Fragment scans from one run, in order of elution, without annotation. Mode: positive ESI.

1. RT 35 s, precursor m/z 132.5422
strong (>30%): 86.0966
medium (5-30%): 87.0986 111.0190 120.0267 130.0209
weak (<5%): 113.0596 114.0644

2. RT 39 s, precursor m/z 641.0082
strong (>30%): 185.9785 206.9661 243.0932 254.9236 293.9166 307.8239 347.0388 353.9551 399.0544 406.0165 409.0954 461.3591 465.0324 466.0745 490.0433 524.3334 542.6742 545.9050 561.0569 622.0253 634.7308 641.0010

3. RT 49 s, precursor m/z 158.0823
strong (>30%): 158.0828
medium (5-30%): 125.0039 147.1096
weak (<5%): 90.9773 112.0734 115.9660 116.9785 128.9522 130.0539 143.9803

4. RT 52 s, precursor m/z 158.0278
strong (>30%): 158.0281
medium (5-30%): 125.0006 133.9805
weak (<5%): 106.9957 107.9489 112.0254 112.0731 112.9783 113.0314 116.9757 134.9897 139.1283 143.9430 148.0168

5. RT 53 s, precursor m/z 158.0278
strong (>30%): 158.0279
medium (5-30%): 106.9946 112.0737 113.0266 116.9799
weak (<5%): 98.0620 118.0871 124.9896 125.0072

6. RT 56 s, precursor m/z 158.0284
strong (>30%): 158.0266
medium (5-30%): 80.0595 112.0239 112.0756 114.9716 116.9763 125.0037 130.0189 139.9645 140.0194
weak (<5%): 113.0285 115.9552 128.9480 129.0223 131.9782 137.0267 153.0039

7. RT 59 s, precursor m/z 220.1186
strong (>30%): 220.1203
medium (5-30%): 90.0559 100.0587 112.0793 120.0845 130.0724 132.0087 133.0536 142.0873 144.0504 176.0725 184.1014 185.1034 202.1042
weak (<5%): 135.1170 176.0318 195.9421 203.1173

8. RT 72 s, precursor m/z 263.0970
strong (>30%): 263.0991
medium (5-30%): 132.1064 147.0809 147.1737 149.0805 161.0871 191.0560 199.0996 205.0189 212.8777 218.0890 223.0698 231.0785 232.0773 238.8948 245.0862 261.1330 261.3117

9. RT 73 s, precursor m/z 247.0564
strong (>30%): 245.0620
medium (5-30%): 133.0165 176.9113 213.0931 216.0096 224.9321 241.0024

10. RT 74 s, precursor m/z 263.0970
strong (>30%): 263.0992
medium (5-30%): 149.0126 162.0664 184.1007 216.0367 216.1398 222.0737 233.2925 234.0724 245.0860
weak (<5%): 115.0250 147.0786 179.0395 233.0795 242.0421 247.1301 261.1208

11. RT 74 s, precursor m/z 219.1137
strong (>30%): 217.1058 219.1133
medium (5-30%): 86.0988 105.0355 131.9061 151.9708 154.0866 183.0399 194.9412 206.9872 217.1669

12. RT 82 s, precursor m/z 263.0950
strong (>30%): 263.0985
medium (5-30%): 199.0956 222.0697 232.0785
weak (<5%): 109.0629 122.0719 130.0633 146.0689 147.0827 150.0250 175.0268 178.0362 179.0552 183.0040 190.0454 217.0635 217.0863 217.9984 231.0668 232.0392 233.0816 243.9239

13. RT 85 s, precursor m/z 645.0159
strong (>30%): 175.0307 252.8598 263.0993 308.8964 359.0888 378.3922 381.2336 401.0014 415.1345 425.0175 443.1016 462.6900 467.1086 477.9505 620.9573 625.7397 629.1502 641.5181 642.0256

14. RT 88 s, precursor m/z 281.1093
strong (>30%): 281.1101
medium (5-30%): 90.9795 95.0883 122.0796 123.0820 136.0762 187.0192 213.9312 242.9429 257.9261 258.0805 261.0051 264.2499 279.0911 279.1862
weak (<5%): 180.0897 199.1721 201.8479 251.0796 279.0309 279.2215

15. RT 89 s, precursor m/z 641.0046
strong (>30%): 328.0374 328.9929 428.8816 435.9556 490.6950 521.9677 592.9380 599.5955 641.0093
medium (5-30%): 88.0457 155.0682 254.9323 295.0568 338.2185 405.0691 508.9181 533.0825 544.9738 560.0020 575.7358 598.3892 598.8595

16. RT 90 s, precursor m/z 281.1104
strong (>30%): 281.1100
medium (5-30%): 81.0417 123.0803 138.1153 165.0762 175.0870 179.0524 195.0070 233.0691 234.1419 246.1007 252.0894 279.0956

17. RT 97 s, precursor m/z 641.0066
strong (>30%): 120.0915 187.9532 308.9947 363.9928 398.4318 464.0672 555.0147 562.0107 604.7122 640.9994
medium (5-30%): 181.0378 215.0602 232.9276 275.7969 319.9102 379.9152 456.0115 477.9262 481.0453 581.9887 602.0288 615.1094

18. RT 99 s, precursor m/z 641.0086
strong (>30%): 290.9341 345.9996 371.9821 517.0614 641.0023
medium (5-30%): 482.3147 517.9959 538.0198 564.1185 581.7781 583.0251 593.9608 597.2363 599.9477 603.0238 614.7468

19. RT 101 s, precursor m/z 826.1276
strong (>30%): 205.0961 622.0252
medium (5-30%): 188.0731 205.0457 254.9270 287.9423 311.9503 349.9608 422.8885 441.4151 455.9870 463.0794 477.9803 481.1926 512.9567 540.0082 558.0270 623.0399 628.8841 745.0347 783.6182 808.5799

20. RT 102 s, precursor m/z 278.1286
strong (>30%): 259.1175
medium (5-30%): 99.0425 128.0744 129.0694 130.0525 136.0721 137.0768 148.0723 156.1027 166.0650 185.0151 192.9093 213.9306 231.9336 254.9534 259.0863

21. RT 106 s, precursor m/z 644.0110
strong (>30%): 644.0121
medium (5-30%): 192.9661 592.9434 602.0342 628.9681 640.9966 642.2638
weak (<5%): 224.9388 245.0176 270.9427 340.0838 346.9655 378.9859 398.9466 432.9702 461.0766 542.0082 562.0339 601.8766 601.9680 617.9720 641.5068

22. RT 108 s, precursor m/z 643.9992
strong (>30%): 194.8957 232.9000 311.0014 318.3523 341.1560 429.0856 435.9779 471.1862 516.9296 523.9771 543.0502 547.2229 551.9909 586.7891 587.2061 602.0130 619.9845 639.9693 640.9918 642.0217

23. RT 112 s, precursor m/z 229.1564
strong (>30%): 86.0987 116.0730 229.1546
medium (5-30%): 128.9401 147.9533 159.0758 186.9552 189.0414 204.9676 215.0251

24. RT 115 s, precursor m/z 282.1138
strong (>30%): 103.0400 110.0725 123.0801 124.0874 221.1045 267.1089
medium (5-30%): 87.0454 103.0726 119.0686 125.0928 136.0634 137.0676 137.0805 147.0674 162.0418 163.0981 165.0820 191.0939 221.1401 249.1385 253.1149 254.1254

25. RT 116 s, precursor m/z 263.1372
strong (>30%): 261.1312
medium (5-30%): 263.1353
weak (<5%): 79.0561 100.0760 132.0018 138.0907 175.0516 177.1064 177.9573 193.0257 200.1431 201.0958 209.0712 245.0451 245.8760 261.0828

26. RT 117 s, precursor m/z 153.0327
strong (>30%): 133.0376 142.0399 153.0315
medium (5-30%): 80.0035 91.0083 97.9428 113.9635 114.9700 118.9967 120.0236 129.9771 132.9815 135.1180 146.9806

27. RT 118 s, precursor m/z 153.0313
strong (>30%): 133.0341 142.0399 153.0348
medium (5-30%): 80.0022 86.9747 100.0410 102.0217 107.0206 111.0204 114.9717 124.0288 126.0925 128.0197 129.0305 132.9807 137.0132 139.0236

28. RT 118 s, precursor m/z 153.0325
strong (>30%): 133.0344 153.0321
medium (5-30%): 89.0075 92.0492 98.0112 104.0126 113.0362 114.9684 115.0034 119.0356 124.0300 127.0168 129.0269 139.0333 141.0375 142.0386 150.0156
weak (<5%): 133.0133

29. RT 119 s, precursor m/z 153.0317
strong (>30%): 133.0350 153.0331
medium (5-30%): 98.0117 114.9715 120.0316 125.0258 127.0162 132.0181 133.0023 141.0274 142.0395 151.0308
weak (<5%): 74.9755 86.9753 89.0064 107.0209 107.0884 110.0299 115.0072 119.0356 139.0332

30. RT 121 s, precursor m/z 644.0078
strong (>30%): 644.0129
medium (5-30%): 147.0813 225.1286 229.9227 260.9719 261.1349 269.9791 351.2144 356.9542 371.0655 403.0684 413.9878 458.9922 496.9344 507.0765 530.9675 540.9489 574.8770 614.2450 622.0358 641.0063 641.7329

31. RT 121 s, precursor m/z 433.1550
strong (>30%): 123.0798 124.0872 433.1541
medium (5-30%): 84.0825 97.0635 110.0745 173.0054 183.0120 185.0998 221.1419 227.0901 229.0542 254.1205 255.0949 255.1288 282.1155 283.2623 297.0874 303.9904 341.1147 345.1055 431.2704

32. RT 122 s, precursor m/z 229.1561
strong (>30%): 86.0976 116.0720 229.1576
medium (5-30%): 149.0873 169.9511 175.0336 176.9788 181.9465 196.8662 204.9677 219.0242

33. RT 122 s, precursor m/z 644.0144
strong (>30%): 644.0079
medium (5-30%): 155.0673 184.0048 200.0996 204.9428 232.0360 235.0623 285.0757 299.1469 344.1231 357.2335 379.0109 406.8445 443.1136 537.9413 560.7247 574.7108 575.0632 582.0273 602.0223 603.0380 641.0029

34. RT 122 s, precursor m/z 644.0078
strong (>30%): 644.0123
medium (5-30%): 91.1291 310.0022 345.1181 395.9510 517.0793 602.0162 641.0037
weak (<5%): 128.0673 202.8481 273.9354 327.9008 373.9542 380.0866 441.6555 469.0609 550.0909 562.5042 595.9222 596.0317 623.0198 641.2394

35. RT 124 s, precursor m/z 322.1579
strong (>30%): 303.1418
medium (5-30%): 164.0752 182.0825 322.1586
weak (<5%): 136.0729 146.9725 159.0291 169.7899 178.0934 219.0308 229.1528 233.0699 246.9973 262.0765 272.9914 286.0970 292.0859 296.9318 298.0562 313.9630

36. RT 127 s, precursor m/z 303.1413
strong (>30%): 303.1453
medium (5-30%): 107.0891 125.0974 161.0965 164.9207 165.0051 165.9731 174.8721 174.8944 183.0854 203.1157 211.0713 230.1643 247.1193 256.0216 259.0281 267.0151 279.0271 279.9987 281.9635

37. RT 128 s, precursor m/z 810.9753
strong (>30%): 170.0803 188.0945 608.2298
medium (5-30%): 128.0719 138.0559 146.0842 162.9179 168.0648 182.0430 186.0721 200.0536 207.0605 218.0662 218.9964 346.9797 421.1405 477.0447 608.7468 609.2363 731.9731 749.6174 790.1259

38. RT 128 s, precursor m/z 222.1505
strong (>30%): 222.1507
medium (5-30%): 103.0409 117.0546 119.0510 122.0992 133.0651 137.0841 149.1342 176.0570 180.0552 211.0435
weak (<5%): 151.0733 163.0945

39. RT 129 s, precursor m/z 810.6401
strong (>30%): 170.0821 188.0909 218.0684 608.2292
medium (5-30%): 128.0722 138.0534 168.0644 169.0639 186.0784 204.0915 327.9556 330.0953 334.2272 404.1414 419.0179 421.1529 433.0181 485.0680 608.7477 609.2440 652.2418 685.9780

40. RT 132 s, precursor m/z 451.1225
strong (>30%): 451.1223
medium (5-30%): 93.0719 103.0370 107.0621 130.0831 133.0489 181.0948 189.1623 193.9981 197.0545 204.0694 212.9167 213.9799 220.0497 293.0410 315.0677 331.1722 345.1535 353.1898 385.9341 391.0629 435.2013

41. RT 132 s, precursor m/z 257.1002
strong (>30%): 257.1029
medium (5-30%): 133.0900 158.0317 187.1292 191.0720 207.1001 215.0215

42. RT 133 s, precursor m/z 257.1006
strong (>30%): 257.0998
medium (5-30%): 86.0969 233.0145 235.1628 239.1443 250.9377
weak (<5%): 214.9246

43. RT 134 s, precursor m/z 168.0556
strong (>30%): 168.0547
medium (5-30%): 84.9635 126.0401 133.0334 139.0533 141.0342 143.9942 146.0395 148.0606 163.0328
weak (<5%): 154.9417

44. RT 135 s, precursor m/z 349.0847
strong (>30%): 349.0826
medium (5-30%): 159.0312 203.0604 221.0713 291.0844
weak (<5%): 155.9575 179.0296 187.0390 195.0552 197.0759 203.0189 207.0558 213.0775 219.0549 233.0726 247.0876 249.0412 251.0877 253.1104 292.0834 309.0816 331.0982

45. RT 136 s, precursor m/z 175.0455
strong (>30%): 175.0453
medium (5-30%): 126.0450 133.0314 146.0424 155.0475
weak (<5%): 87.0455 91.0230 107.0197 109.9389 124.0328 131.9681 132.9577 142.0405 145.0119 146.0092 147.9266 150.9869 157.8904 168.8811

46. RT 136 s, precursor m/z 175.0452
strong (>30%): 175.0448
medium (5-30%): 126.0463 146.0426 155.0472
weak (<5%): 84.9590 86.8950 89.0066 102.0177 104.0326 106.0284 114.9724 115.0082 117.0443 120.0276 133.0317 135.0587 141.0502 142.0396 146.1182 150.9855 151.0287 156.0479

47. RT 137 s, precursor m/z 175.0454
strong (>30%): 175.0449
medium (5-30%): 126.0443 146.0431 155.0476
weak (<5%): 101.0307 104.0337 111.0198 114.9713 115.0087 117.0403 120.0253 124.0281 132.0463 133.0318 133.9621 142.0384 145.9899 155.0732 155.1864 161.0508 169.0092 173.0696

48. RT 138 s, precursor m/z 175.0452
strong (>30%): 175.0446
medium (5-30%): 126.0449 133.0362 146.0427 155.0479
weak (<5%): 75.9992 87.9778 102.0151 113.0205 117.0405 117.0573 122.1178 124.0289 132.0296 135.0503 137.0386 142.0349 145.0211 146.1371 146.1883 152.0112 154.8140

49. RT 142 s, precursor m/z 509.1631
strong (>30%): 429.1685 509.1613
medium (5-30%): 166.1039 177.1115 179.1377 195.0588 239.0884 243.1192 257.1473 287.0219 327.1497 346.1406 395.0986 430.1784 470.8867 485.6624
weak (<5%): 175.1258 218.8975 240.2355 261.1303 297.1249 418.4628

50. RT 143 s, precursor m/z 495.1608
strong (>30%): 142.9390 375.1967 493.1741
medium (5-30%): 89.0639 125.0116 164.0750 169.0963 178.0891 203.0785 207.0630 246.0968 305.1602 328.3816 335.2000 337.2161 339.1954 388.7246 392.2278 408.2303 413.1837 452.5148 493.1386

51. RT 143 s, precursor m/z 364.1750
strong (>30%): 75.9349 81.0349 149.0298 171.1431 182.0895 197.8506 217.1208 220.0600 231.0839 241.0750 245.0868 248.0650 261.1326 275.1088 287.1124 292.8806 301.1299 305.1733 317.0583 338.8709 343.0199 362.1286

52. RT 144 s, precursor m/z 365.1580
strong (>30%): 363.1292 363.1619 365.1590
medium (5-30%): 233.0715 275.1065
weak (<5%): 146.0225 154.8419 187.0546 205.0863 207.2302 220.0120 229.1562 231.0833 276.1152 309.7686 342.1646 347.1656 358.0561 359.2507 363.0421 363.0754 363.2430

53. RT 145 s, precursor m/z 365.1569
strong (>30%): 363.1635 365.1581
medium (5-30%): 305.1624
weak (<5%): 84.0078 131.0867 154.0188 182.0829 187.0113 199.0105 223.0661 231.0927 233.0731 245.1328 251.2585 268.0691 303.0572 305.0807 305.1197 306.1645 307.1672 309.0015 323.2257

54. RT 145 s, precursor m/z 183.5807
strong (>30%): 161.0663
medium (5-30%): 97.9700 113.0387 115.9816 124.9890 126.0502 139.0506 141.9586 142.9988 145.0166 148.0580 152.0579 159.9735 163.0292 165.9604 175.0281
weak (<5%): 106.0313 121.0673 131.9742 140.0589 160.0582 182.0367

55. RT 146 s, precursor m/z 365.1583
strong (>30%): 363.1631
medium (5-30%): 305.1566 365.1605
weak (<5%): 306.1648

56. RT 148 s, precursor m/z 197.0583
strong (>30%): 168.0557 197.0582
medium (5-30%): 146.0431
weak (<5%): 81.9197 103.0416 104.0302 117.0377 120.0294 124.0246 126.0452 130.0554 133.0300 139.0535 145.0160 145.0519 146.1705 148.0581 155.0463 159.0518 176.0392 177.0559 195.0534

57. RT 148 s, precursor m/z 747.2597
strong (>30%): 393.1064
medium (5-30%): 335.1019 394.1089 399.1260
weak (<5%): 221.0723 233.0712 247.0855 251.0859 263.0824 265.0958 277.0961 336.1029 341.1213 377.1364 395.1085 396.1217 397.1022

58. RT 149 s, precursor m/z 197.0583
strong (>30%): 197.0582
medium (5-30%): 139.0530 146.0433 155.0467 168.0551
weak (<5%): 82.0198 89.0069 97.0823 117.0414 118.0114 126.0448 130.0478 133.0163 133.0355 134.0233 148.0581 159.0512 169.0645 177.0089 177.0545 189.0449 190.8929

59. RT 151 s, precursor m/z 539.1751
strong (>30%): 539.1733
medium (5-30%): 175.0985 182.1049 246.0152 285.1414 419.2308 523.2477 537.2187 537.2551
weak (<5%): 103.0399 200.0990 250.1051 255.0523 303.1502 307.0229 335.0776 337.0615 438.2311 450.0055 462.1216 463.0838 536.2805

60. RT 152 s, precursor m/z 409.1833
strong (>30%): 407.1902 409.1847
weak (<5%): 124.0771 126.0923 130.0702 198.0322 211.0806 212.9792 223.1361 274.9859 275.1290 276.1188 279.1422 289.1664 301.1269 306.9102 313.0228 319.1419 343.1371 347.1544 361.1631 397.2337

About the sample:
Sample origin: Homo sapiens
Instrument: maXis impact HD
Preparation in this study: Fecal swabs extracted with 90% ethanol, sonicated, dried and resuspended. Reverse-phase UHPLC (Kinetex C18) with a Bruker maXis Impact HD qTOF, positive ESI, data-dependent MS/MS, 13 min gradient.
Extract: 90% ethanol-water
Material: stool (fecal swab)
Method: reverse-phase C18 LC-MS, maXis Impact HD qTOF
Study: American Gut Phase 1 - Metabolomics
